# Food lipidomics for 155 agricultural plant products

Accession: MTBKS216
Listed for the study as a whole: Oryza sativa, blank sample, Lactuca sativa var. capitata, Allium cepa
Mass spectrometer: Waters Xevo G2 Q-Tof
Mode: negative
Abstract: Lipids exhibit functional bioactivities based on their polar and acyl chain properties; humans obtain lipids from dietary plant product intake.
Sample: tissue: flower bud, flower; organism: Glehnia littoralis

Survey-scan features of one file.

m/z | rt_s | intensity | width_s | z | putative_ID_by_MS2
806.5900 | 286 | 1.6e3 | 8 | 1 |
802.5662 | 287 | 2.1e3 | 4 | - |
180.8414 | 288 | 1.0e3 | 9 | - |
850.6217 | 289 | 4.4e3 | 3 | 1 |
827.5847 | 289 | 2.3e3 | 8 | - |
877.6356 | 289 | 2.3e3 | 4 | - |
912.6085 | 289 | 1.0e3 | 4 | 1 |
814.6424 | 289 | 3.0e3 | 4 | 1 |
829.5850 | 289 | 1.6e3 | 8 | - |
817.5603 | 289 | 1.2e3 | 4 | - |
819.5702 | 289 | 1.1e3 | 5 | - |
489.3954 | 290 | 6.3e3 | 4 | 1 |
860.6462 | 290 | 5.6e3 | 4 | 1 |
661.5034 | 290 | 1.3e3 | 6 | - |
651.4769 | 290 | 9.5e2 | 7 | - |
695.4672 | 291 | 5.1e3 | 59 | 1 |
878.6384 | 291 | 1.0e3 | 2 | - |
671.4663 | 291 | 6.0e3 | 53 | - |
180.8407 | 291 | 1.2e3 | 5 | - |
673.4799 | 292 | 2.4e3 | 35 | - |
515.4175 | 292 | 2.6e3 | 2 | - |
697.4816 | 293 | 5.5e3 | 55 | - |
515.4256 | 293 | 2.3e3 | 3 | - |
514.4248 | 294 | 3.5e3 | 3 | - |
844.5954 | 294 | 1.7e3 | 9 | - |
700.5015 | 295 | 1.9e3 | 12 | - |
744.5513 | 295 | 1.9e3 | 4 | - |
845.6187 | 295 | 1.1e3 | 5 | - |
674.4782 | 295 | 9.9e2 | 6 | 1 |
803.5685 | 296 | 1.0e3 | 4 | - |
487.4141 | 297 | 3.6e3 | 4 | - |
533.4226 | 297 | 1.3e3 | 5 | 1 |
545.4237 | 298 | 6.5e3 | 4 | - |
842.5913 | 299 | 1.1e4 | 10 | 1 | PS 40:2, C46H86NO10P [M-H]-
832.6036 | 299 | 4.8e3 | 10 | 1 |
802.5604 | 299 | 1.4e3 | 8 | - |
542.4939 | 299 | 2.1e4 | 5 | 1 |
588.4987 | 299 | 6.6e3 | 5 | - |
531.4429 | 299 | 1.5e3 | 5 | - |
589.5118 | 301 | 2.5e3 | 7 | 1 |
461.4064 | 301 | 1.6e3 | 7 | - |
804.5707 | 301 | 1.4e3 | 8 | - |
367.3576 | 303 | 9.1e3 | 5 | 1 |
864.6281 | 303 | 2.0e3 | 7 | - |
874.6633 | 303 | 1.8e3 | 7 | - |
503.4111 | 305 | 1.4e5 | 6 | 1 | C32H55O4-
770.5743 | 305 | 4.2e3 | 8 | - |
566.4080 | 305 | 4.1e3 | 5 | 1 |
1007.8280 | 305 | 4.0e3 | 4 | 1 |
664.3987 | 305 | 2.0e3 | 7 | - |
180.8389 | 305 | 1.6e3 | 13 | - |
539.3882 | 305 | 1.2e3 | 5 | - |
587.4501 | 305 | 1.2e3 | 6 | - |
529.4271 | 307 | 6.6e3 | 6 | 1 |
158.9753 | 307 | 1.6e3 | 13 | - |
699.4966 | 309 | 3.8e3 | 29 | - |
609.5590 | 309 | 3.7e3 | 5 | 1 |
859.6324 | 310 | 1.1e3 | 6 | 1 |
626.5518 | 310 | 9.7e2 | 4 | - |
698.5939 | 311 | 3.9e3 | 5 | 1 |
858.6327 | 311 | 2.4e3 | 4 | - |
812.5749 | 311 | 2.1e3 | 5 | 1 |
700.4975 | 311 | 1.8e3 | 12 | - |
857.6186 | 311 | 1.6e3 | 11 | - |
688.5663 | 311 | 5.8e3 | 4 | 1 |
715.5872 | 311 | 4.1e3 | 3 | 1 |
750.5568 | 311 | 1.2e3 | 3 | - |
652.5918 | 312 | 3.2e3 | 6 | 1 |
395.3883 | 312 | 2.8e3 | 5 | 1 |
812.5636 | 312 | 2.0e3 | 5 | - |
653.5910 | 312 | 1.0e3 | 6 | - |
856.6088 | 312 | 3.6e3 | 11 | - |
559.4742 | 312 | 3.1e3 | 5 | - |
367.3568 | 313 | 3.4e3 | 3 | 1 |
367.3602 | 313 | 3.8e3 | 5 | - |
663.5226 | 313 | 1.2e3 | 7 | 1 |
937.5364 | 314 | 5.0e4 | 5 | 1 |
954.5298 | 314 | 4.2e3 | 5 | 1 |
927.5072 | 314 | 2.8e3 | 6 | 1 |
1051.5061 | 314 | 2.4e3 | 5 | - |
602.5128 | 314 | 1.2e3 | 2 | - |
1051.5164 | 315 | 2.3e3 | 5 | 1 |
977.5544 | 315 | 1.7e3 | 4 | 1 |
952.5496 | 315 | 1.1e3 | 4 | 1 |
951.5522 | 315 | 1.0e3 | 7 | - |
976.5502 | 316 | 1.2e3 | 9 | - |
769.5798 | 317 | 1.9e3 | 7 | - |
888.6815 | 317 | 4.2e3 | 6 | 1 |
878.6502 | 317 | 3.9e3 | 5 | 1 |
905.6732 | 317 | 2.4e3 | 4 | 1 |
769.5728 | 317 | 1.5e3 | 8 | - |
467.4474 | 318 | 3.6e3 | 5 | 1 |
842.6719 | 318 | 2.4e3 | 7 | - |
784.5867 | 319 | 1.8e3 | 8 | 1 |
517.4265 | 319 | 1.7e4 | 5 | 1 | C33H57O4-
677.4103 | 319 | 9.9e2 | 5 | 1 |
701.6167 | 322 | 1.1e3 | 4 | - |
543.4516 | 323 | 2.1e3 | 4 | 1 |
814.5870 | 323 | 1.3e3 | 4 | 1 |
654.6056 | 323 | 1.2e3 | 5 | - |
